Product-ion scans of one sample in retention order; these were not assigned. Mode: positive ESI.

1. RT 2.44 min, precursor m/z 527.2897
mz,intensity
104.1071,85
124.9992,88
184.0732,999
185.0759,348
186.0773,180
187.0792,40
342.3078,71
507.3634,192
509.3676,203
524.3691,43
525.3713,273

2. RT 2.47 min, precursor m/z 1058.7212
mz,intensity
506.3578,46
524.3687,385
546.3512,47
1047.7313,999
1048.7336,104
1058.7197,84

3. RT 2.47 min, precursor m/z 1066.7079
mz,intensity
524.3694,33
546.3495,18
805.0252,23
1047.7312,109
1048.7365,25
1058.7206,435
1059.2217,251
1066.7085,999

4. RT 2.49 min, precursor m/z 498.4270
mz,intensity
89.0609,42
90.0638,15
133.0858,91
134.0892,39
135.0912,19
177.1127,48
178.1147,30
179.1154,17
184.0728,15
283.1744,187
284.1794,295
285.1800,267
481.3984,171
498.4273,999

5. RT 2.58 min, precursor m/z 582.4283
mz,intensity
184.0732,410
219.1743,126
506.3535,58
524.3701,981
526.1844,104
532.3757,146
550.3870,999
582.4237,89

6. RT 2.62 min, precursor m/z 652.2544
mz,intensity
337.0232,213
393.0841,183
469.1172,119
525.1782,500
581.2411,999
637.3026,365

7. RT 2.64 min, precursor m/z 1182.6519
mz,intensity
487.2789,42
524.3703,629
546.3522,999
1160.6707,99
1182.6515,581

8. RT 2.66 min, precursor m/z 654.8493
mz,intensity
337.0236,85
393.0866,86
469.1177,51
525.1796,243
526.1830,100
581.2404,739
582.2443,360
637.3025,836
638.3064,999

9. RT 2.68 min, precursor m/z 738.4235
mz,intensity
102.0914,32
102.1281,200
525.1802,23
581.2398,97
637.3051,263
724.4073,457
738.4181,999

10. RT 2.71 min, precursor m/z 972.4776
mz,intensity
581.2426,133
637.3034,999
638.3109,153
654.3313,300
972.4831,212

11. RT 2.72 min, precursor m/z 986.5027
mz,intensity
581.2418,191
637.3044,999
638.3071,132
654.3298,149
682.3622,622
683.3655,72
972.4836,74
986.4995,41

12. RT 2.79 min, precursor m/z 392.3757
mz,intensity
71.0847,25
149.0220,539
150.0258,254
151.0961,477
167.0330,73
279.1606,35
280.1651,30
347.3140,352
364.1545,31
364.3183,119
364.3415,173
392.3716,999

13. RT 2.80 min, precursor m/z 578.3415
mz,intensity
119.0847,234
120.0884,132
133.0636,51
263.1264,47
264.1302,56
392.3719,41
398.2033,44
399.2063,68
413.1833,42
532.2760,147
533.2773,999
578.3358,472

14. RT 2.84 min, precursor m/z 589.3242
mz,intensity
59.0624,334
263.1273,22
397.1996,15
531.2710,172
576.3299,49
589.3251,999

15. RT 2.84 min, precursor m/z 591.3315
mz,intensity
59.0623,152
119.0846,55
532.2741,229
589.3246,999
591.3340,672

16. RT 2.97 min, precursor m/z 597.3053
mz,intensity
59.0623,127
159.0798,36
231.0781,16
253.1228,16
455.1354,57
483.1919,61
537.2827,44
539.2549,370
584.3131,323
584.4771,18
597.3079,999

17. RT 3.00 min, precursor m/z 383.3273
mz,intensity
135.1158,27
149.1339,20
165.1660,13
247.2399,60
265.2522,188
339.2885,285
341.0008,27
341.2260,15
357.0169,21
357.2997,297
365.3262,15
374.3240,51
383.3303,999

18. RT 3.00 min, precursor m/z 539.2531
mz,intensity
104.1062,50
107.0492,34
124.9996,42
131.0844,48
159.0804,462
175.0130,85
184.0725,473
185.0768,107
231.0754,87
265.2514,29
287.1423,30
339.2896,112
356.3193,42
357.3210,32
383.3310,728
388.2602,31
477.2471,62
483.1937,192
521.3758,103
521.3893,37
539.2567,999

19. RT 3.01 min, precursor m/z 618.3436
mz,intensity
88.1130,425
119.0851,41
531.2728,172
557.1642,199
616.1761,999

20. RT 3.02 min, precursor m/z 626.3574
mz,intensity
88.1127,163
531.2708,283
557.1635,53
559.1721,121
616.1724,208
618.1802,482
618.3788,999
626.3586,862

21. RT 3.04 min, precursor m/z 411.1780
mz,intensity
133.0637,170
149.0223,999
167.0325,80
191.0665,75
279.1576,110
328.2613,67
331.0584,40
391.2807,411
411.1796,73

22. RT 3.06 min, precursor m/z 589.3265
mz,intensity
59.0626,441
119.0858,20
263.1267,34
397.2006,26
531.2736,283
576.3297,72
589.3254,999

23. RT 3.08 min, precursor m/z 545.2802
mz,intensity
119.0843,98
133.0643,56
183.0408,56
229.0005,79
263.1284,144
397.2006,95
411.1807,71
435.1685,295
531.2723,999
545.2770,100

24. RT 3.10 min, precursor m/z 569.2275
mz,intensity
371.1021,54
553.2562,117
554.2572,773
569.2312,999

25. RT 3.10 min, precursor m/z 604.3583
mz,intensity
554.2574,192
569.2270,999
587.3282,135
604.3573,106

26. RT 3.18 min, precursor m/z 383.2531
mz,intensity
323.2243,98
341.2361,544
359.2471,360
367.2826,999
383.2549,483

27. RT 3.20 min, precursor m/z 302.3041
mz,intensity
88.1182,30
121.1006,105
123.1093,105
199.1365,45
267.1938,52
285.2915,54
302.3033,999

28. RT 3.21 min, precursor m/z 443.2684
mz,intensity
149.0224,41
301.1391,53
309.2095,60
323.2244,147
327.2194,332
341.2348,691
345.2294,363
359.2469,514
369.2859,109
383.2445,277
383.2787,87
401.2565,144
401.2948,81
413.2643,999
443.2678,688

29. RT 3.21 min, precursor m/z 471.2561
mz,intensity
311.2124,22
323.2214,31
327.2206,273
341.2379,381
345.2325,214
353.3074,18
359.2453,312
369.2788,18
383.2469,103
387.2808,22
401.2567,49
401.2901,52
413.2613,167
443.2695,230
443.3348,58
461.2710,22
471.2537,999

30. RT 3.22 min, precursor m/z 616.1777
mz,intensity
219.1742,609
557.1620,99
597.3990,136
616.1771,999

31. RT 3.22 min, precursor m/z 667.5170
mz,intensity
327.2216,85
341.2356,68
345.2308,73
557.1622,206
607.4957,63
616.1766,999
616.3486,57
667.5185,731

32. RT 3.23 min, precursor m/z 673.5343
mz,intensity
327.2188,120
329.2428,999
341.2341,78
345.2314,136
359.2452,56
367.2810,161
389.2605,58
557.1607,56
607.4947,55
614.1833,52
616.1763,344
667.5153,889
673.5345,563

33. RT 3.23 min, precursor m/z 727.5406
mz,intensity
327.2203,68
345.2316,49
383.2501,71
443.2675,184
607.4993,61
667.5187,842
719.5616,999
727.5397,86

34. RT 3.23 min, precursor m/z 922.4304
mz,intensity
327.2195,88
345.2308,96
383.2481,69
401.2578,33
443.2680,159
594.1673,37
607.4944,43
638.1599,57
656.1685,651
667.5168,814
719.5599,284
727.5368,45
922.4304,999

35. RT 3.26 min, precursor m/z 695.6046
mz,intensity
350.3051,41
351.3086,999
618.1813,50
618.3307,376
695.5995,268

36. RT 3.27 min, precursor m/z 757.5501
mz,intensity
350.3023,44
351.3085,985
413.2661,999
695.3646,50
695.5986,334
757.5564,202

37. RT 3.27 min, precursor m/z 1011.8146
mz,intensity
413.2659,79
667.5178,885
727.5405,127
1011.8112,999

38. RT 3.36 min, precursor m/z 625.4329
mz,intensity
515.3118,447
574.3853,999
625.4314,452

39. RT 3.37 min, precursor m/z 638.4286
mz,intensity
59.0626,190
165.0299,46
184.0742,64
353.1884,139
354.1942,100
393.0861,50
515.3099,225
526.2139,124
574.3849,536
581.2797,105
582.2413,48
582.2794,265
625.4325,999
638.4259,596

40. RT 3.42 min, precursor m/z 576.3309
mz,intensity
119.0846,999
133.0632,198
135.0913,86
145.1097,75
149.0197,157
207.1021,53
235.1689,95
263.1272,218
307.1281,65
313.1317,153
313.3715,44
397.2003,111
531.2761,829
576.3295,619

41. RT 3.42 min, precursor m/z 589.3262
mz,intensity
59.0617,141
59.0718,181
119.0848,95
133.0627,70
263.1237,87
263.1315,152
296.2308,46
397.1962,241
411.1754,82
517.3093,61
531.2736,999
576.3092,97
576.3266,633
576.3867,193
576.4158,226
589.3290,815

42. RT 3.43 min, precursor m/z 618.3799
mz,intensity
557.1630,163
616.1747,999
618.3745,67

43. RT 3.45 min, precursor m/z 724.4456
mz,intensity
88.1129,78
581.2764,30
637.3390,165
682.3613,342
724.4379,999

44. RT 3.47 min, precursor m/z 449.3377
mz,intensity
59.0624,999
425.3208,99
429.2388,205
449.3390,557

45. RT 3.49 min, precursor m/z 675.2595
mz,intensity
578.4182,130
615.1832,178
616.1754,95
617.1779,82
659.2930,999
675.2577,359

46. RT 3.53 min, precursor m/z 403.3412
mz,intensity
383.3292,999
385.3309,282

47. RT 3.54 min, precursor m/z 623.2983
mz,intensity
59.0635,137
251.0386,17
251.0498,25
307.1115,242
363.1685,250
363.1893,20
390.2690,137
413.2633,42
419.2292,281
475.2824,134
475.3012,204
492.3312,112
492.4020,347
499.2515,35
519.8845,24
535.3472,36
563.2056,49
563.2224,37
563.3362,37
623.2973,999

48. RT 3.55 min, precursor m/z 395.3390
mz,intensity
149.0231,999
167.0334,65
279.1582,44
391.2831,124
395.3417,159

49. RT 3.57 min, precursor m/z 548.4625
mz,intensity
119.0851,229
133.0636,61
251.1996,53
279.2308,72
397.1996,99
411.1786,42
531.2712,999
531.4390,67
548.4661,102

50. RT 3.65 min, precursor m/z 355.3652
mz,intensity
59.0624,84
88.1118,43
127.0843,81
209.0936,57
310.2319,76
310.3095,223
313.1784,53
332.1565,81
332.2084,124
332.2907,999
337.1654,82
338.2283,109
338.3405,46
355.3680,444

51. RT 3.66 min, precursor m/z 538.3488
mz,intensity
119.0857,453
133.0631,195
135.0794,124
175.1473,74
177.0898,869
184.0738,204
193.1569,209
207.1723,90
217.1562,89
235.1716,223
237.1820,125
253.1767,312
283.1766,105
304.1545,281
310.3093,79
323.2393,121
327.2353,159
341.2464,115
355.2179,108
355.2715,352
355.3723,241
369.2401,83
385.2375,103
387.2523,999
497.2813,171
503.4475,115
521.3290,736
538.3478,785

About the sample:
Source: Mus musculus
Sample: time: 10 months; material: plasma; treatment: maternal Mediterranean diet plus BPA
Study: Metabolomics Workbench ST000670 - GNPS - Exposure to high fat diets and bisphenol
